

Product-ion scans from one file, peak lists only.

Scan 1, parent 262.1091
-----
115.0543, 306
116.0492, 113
139.0542, 129
140.0494, 509
140.0584, 78
164.0494, 114
166.0524, 90
166.0649, 158
167.0605, 469
167.0689, 88
168.0681, 178
169.0759, 141
181.0758, 88
191.0602, 100
192.0681, 167
193.0630, 110
193.0759, 432
193.0869, 101
194.0712, 303
194.0808, 104
203.0603, 113
204.0679, 103
205.0760, 83
216.0572, 79
218.0712, 156
219.0791, 80
220.0870, 1000
220.1084, 235
-----
